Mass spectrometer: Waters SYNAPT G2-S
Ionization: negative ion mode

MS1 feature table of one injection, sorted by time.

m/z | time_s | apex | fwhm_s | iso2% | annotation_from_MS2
163.039 | 312 | 1.5e4 | 16 | - |
119.050 | 312 | 1.4e4 | 12 | - |
293.098 | 312 | 6.7e3 | 16 | - |
243.122 | 317 | 3.0e5 | 11 | - |
265.103 | 317 | 1.1e5 | 11 | - |
347.109 | 317 | 4.4e4 | 11 | - |
379.170 | 317 | 1.3e4 | 32 | - |
369.091 | 317 | 1.2e4 | 24 | - |
553.190 | 317 | 1.2e4 | 27 | - |
316.184 | 317 | 8.6e3 | 23 | - |
337.034 | 320 | 5.7e4 | 16 | - |
297.129 | 320 | 4.9e4 | 20 | - |
459.122 | 325 | 6.2e4 | 12 | - |
285.167 | 325 | 4.7e4 | 15 | 3 |
241.106 | 325 | 4.7e4 | 15 | - |
339.083 | 325 | 1.5e4 | 15 | - |
353.153 | 325 | 6.0e3 | 15 | - |
227.127 | 328 | 6.1e4 | 16 | - |
353.096 | 328 | 5.8e4 | 16 | - |
415.167 | 328 | 2.3e4 | 16 | - |
233.041 | 328 | 1.8e4 | 16 | - |
457.106 | 328 | 1.4e4 | 16 | - |
364.992 | 328 | 9.4e3 | 16 | - |
383.104 | 328 | 8.9e3 | 12 | - |
295.113 | 328 | 8.9e3 | 16 | - |
300.189 | 328 | 8.0e3 | 19 | - |
453.143 | 328 | 6.9e3 | 27 | - |
165.055 | 332 | 5.4e4 | 16 | - |
345.093 | 332 | 2.2e4 | 15 | - |
331.114 | 332 | 1.9e4 | 15 | - |
119.050 | 332 | 1.3e4 | 12 | - |
415.096 | 332 | 6.7e3 | 15 | - |
333.003 | 336 | 3.9e4 | 16 | - |
243.169 | 336 | 2.7e4 | 24 | - |
253.048 | 336 | 1.7e4 | 24 | - |
209.081 | 336 | 1.6e4 | 12 | - |
381.222 | 336 | 9.0e3 | 16 | - |
193.049 | 340 | 1.9e5 | 12 | - |
283.152 | 340 | 4.7e4 | 12 | - |
347.145 | 340 | 3.7e4 | 12 | - |
134.037 | 340 | 3.6e4 | 12 | - |
261.035 | 340 | 2.8e4 | 12 | - |
178.026 | 340 | 2.5e4 | 16 | - |
363.176 | 340 | 2.2e4 | 16 | - |
349.160 | 340 | 1.6e4 | 16 | - |
149.060 | 340 | 1.5e4 | 20 | - |
351.138 | 340 | 8.1e3 | 19 | - |
269.043 | 344 | 1.3e5 | 12 | - |
526.235 | 344 | 1.2e4 | 31 | - |
361.125 | 344 | 9.3e3 | 16 | - |
395.200 | 344 | 7.1e3 | 24 | - |
431.091 | 348 | 5.2e4 | 16 | - |
243.158 | 348 | 1.5e4 | 24 | - |
527.146 | 348 | 6.4e3 | 27 | - |
525.297 | 352 | 9.0e4 | 15 | - |
541.292 | 352 | 5.7e4 | 20 | - |
285.037 | 352 | 5.4e4 | 15 | - |
243.170 | 352 | 4.2e4 | 15 | - |
495.288 | 352 | 3.2e4 | 23 | - |
303.120 | 352 | 2.7e4 | 12 | - |
137.024 | 352 | 8.0e3 | 15 | - |
311.155 | 352 | 7.2e3 | 35 | - |
379.207 | 356 | 4.4e4 | 16 | - |
317.136 | 356 | 3.1e4 | 20 | - |
513.167 | 356 | 1.3e4 | 20 | - |
447.192 | 356 | 8.4e3 | 28 | - |
311.052 | 356 | 7.3e3 | 24 | - |
347.145 | 356 | 6.5e3 | 20 | - |
429.202 | 356 | 6.1e3 | 12 | - |
361.218 | 359 | 5.7e4 | 15 | - |
383.201 | 359 | 8.7e3 | 71 | - |
277.153 | 359 | 8.5e3 | 12 | - |
381.186 | 364 | 3.4e4 | 16 | - |
281.136 | 364 | 1.1e4 | 16 | - |
279.087 | 364 | 7.7e3 | 24 | - |
328.220 | 364 | 6.5e3 | 12 | - |
349.122 | 364 | 6.2e3 | 12 | - |
349.197 | 364 | 6.1e3 | 20 | - |
321.040 | 367 | 8.8e4 | 12 | - |
363.176 | 367 | 3.4e4 | 20 | - |
348.997 | 367 | 2.9e4 | 16 | - |
239.127 | 367 | 2.7e4 | 20 | - |
347.109 | 367 | 2.1e4 | 12 | - |
349.161 | 367 | 1.7e4 | 20 | - |
511.151 | 367 | 1.1e4 | 20 | - |
369.091 | 367 | 1.1e4 | 20 | - |
543.176 | 367 | 8.1e3 | 16 | - |
593.238 | 367 | 7.9e3 | 16 | - |
271.058 | 372 | 8.8e4 | 16 | - |
367.207 | 372 | 6.2e4 | 16 | - |
241.142 | 372 | 3.2e4 | 16 | - |
379.207 | 372 | 1.4e4 | 20 | - |
357.209 | 372 | 1.1e4 | 16 | - |
435.193 | 372 | 1.1e4 | 24 | - |
530.269 | 372 | 1.1e4 | 16 | - |
309.129 | 372 | 6.0e3 | 23 | - |
510.243 | 375 | 4.8e4 | 20 | - |
497.172 | 375 | 2.1e4 | 16 | - |
499.188 | 375 | 1.9e4 | 16 | - |
508.229 | 375 | 1.3e4 | 16 | - |
539.312 | 375 | 1.2e4 | 16 | - |
253.048 | 375 | 1.1e4 | 16 | - |
389.158 | 375 | 1.0e4 | 31 | - |
359.202 | 375 | 9.0e3 | 36 | - |
297.131 | 375 | 8.0e3 | 24 | - |
504.284 | 375 | 7.6e3 | 12 | - |
287.146 | 375 | 7.4e3 | 23 | - |
300.189 | 375 | 6.7e3 | 16 | - |
269.043 | 380 | 2.9e6 | 15 | - |
329.099 | 380 | 2.0e5 | 12 | - |
187.097 | 380 | 1.3e5 | 20 | - |
277.153 | 380 | 1.2e4 | 12 | - |
241.048 | 380 | 7.7e3 | 24 | - |
405.113 | 380 | 6.8e3 | 24 | - |
514.275 | 383 | 6.4e5 | 12 | 7 |
436.221 | 383 | 4.7e4 | 12 | - |
245.137 | 383 | 3.3e4 | 28 | - |
351.213 | 383 | 2.6e4 | 16 | - |
582.261 | 383 | 2.3e4 | 16 | - |
345.223 | 383 | 1.7e4 | 48 | - |
330.199 | 383 | 1.5e4 | 28 | - |
351.176 | 383 | 1.3e4 | 20 | - |
267.119 | 383 | 1.0e4 | 20 | - |
135.045 | 387 | 3.3e4 | 28 | - |
381.222 | 387 | 3.1e4 | 20 | - |
273.074 | 387 | 1.7e4 | 15 | - |
373.182 | 387 | 7.6e3 | 20 | - |
693.204 | 387 | 7.6e3 | 15 | - |
378.196 | 387 | 7.0e3 | 12 | - |
343.208 | 391 | 8.4e4 | 24 | - |
267.158 | 391 | 4.3e4 | 16 | - |
510.244 | 391 | 3.9e4 | 16 | - |
285.074 | 391 | 3.6e4 | 16 | - |
289.068 | 391 | 3.5e4 | 28 | - |
363.176 | 391 | 2.7e4 | 20 | - |
409.180 | 391 | 2.2e4 | 31 | - |
273.168 | 391 | 2.0e4 | 16 | - |
411.194 | 391 | 1.2e4 | 24 | - |
503.223 | 391 | 9.2e3 | 16 | - |
841.347 | 391 | 7.4e3 | 20 | - |
512.260 | 395 | 4.3e5 | 20 | - |
580.245 | 395 | 1.7e4 | 16 | - |
839.334 | 395 | 7.0e3 | 20 | - |
263.126 | 395 | 6.8e3 | 36 | - |
415.135 | 395 | 6.1e3 | 28 | - |
253.049 | 399 | 4.7e6 | 12 | - | C15H9O4-
333.167 | 399 | 1.6e5 | 16 | 4 |
379.207 | 399 | 3.1e4 | 16 | - |
283.022 | 399 | 2.0e4 | 12 | - |
689.316 | 399 | 1.4e4 | 12 | - |
473.101 | 399 | 9.4e3 | 21 | - |
799.365 | 399 | 6.8e3 | 24 | - |
255.064 | 403 | 9.1e5 | 20 | - |
439.181 | 403 | 4.1e5 | 20 | - |
285.037 | 403 | 1.1e5 | 12 | - |
342.235 | 403 | 1.8e4 | 12 | - |
483.197 | 403 | 1.6e4 | 24 | - |
367.171 | 403 | 9.4e3 | 16 | - |
257.079 | 407 | 4.4e5 | 23 | - |
413.270 | 407 | 1.6e4 | 28 | - |
494.280 | 407 | 9.5e3 | 15 | - |
481.142 | 407 | 9.3e3 | 15 | - |
407.167 | 407 | 7.3e3 | 56 | - |
498.281 | 411 | 1.7e5 | 16 | - |
201.112 | 411 | 7.1e4 | 12 | - |
299.053 | 411 | 4.5e4 | 16 | - |
269.137 | 411 | 2.2e4 | 23 | - |
345.093 | 411 | 1.5e4 | 28 | - |
544.250 | 411 | 1.2e4 | 28 | - |
547.282 | 411 | 8.3e3 | 20 | - |
514.275 | 415 | 2.6e6 | 15 | - |
313.104 | 415 | 1.6e5 | 12 | - |
517.274 | 415 | 3.7e4 | 15 | - |
423.268 | 415 | 3.3e4 | 24 | - |
329.099 | 415 | 3.0e4 | 20 | - |
285.074 | 415 | 1.3e4 | 15 | - |
379.170 | 415 | 1.1e4 | 44 | - |
491.254 | 415 | 6.2e3 | 23 | - |
485.213 | 419 | 2.0e6 | 28 | - |
507.194 | 419 | 2.7e5 | 20 | - |
363.213 | 419 | 9.1e4 | 16 | - |
347.182 | 419 | 5.8e4 | 16 | - |
393.187 | 419 | 2.3e4 | 20 | - |
301.032 | 419 | 1.6e4 | 31 | - |
327.213 | 419 | 1.3e4 | 16 | - |
549.296 | 419 | 1.2e4 | 13 | - |
419.237 | 419 | 1.2e4 | 20 | - |
515.259 | 419 | 1.1e4 | 28 | - |
415.170 | 419 | 7.7e3 | 16 | - |
494.249 | 423 | 1.1e5 | 16 | - |
517.307 | 423 | 5.7e4 | 16 | - |
391.174 | 423 | 1.4e4 | 21 | - |
491.278 | 423 | 1.2e4 | 21 | - |
585.294 | 423 | 8.6e3 | 16 | - |
487.230 | 427 | 9.7e6 | 12 | - |
488.232 | 427 | 5.8e6 | 12 | - |
489.229 | 427 | 2.1e6 | 12 | - |
271.058 | 427 | 6.1e4 | 16 | - |
529.274 | 427 | 5.4e4 | 21 | - |
496.264 | 427 | 5.2e4 | 24 | - |
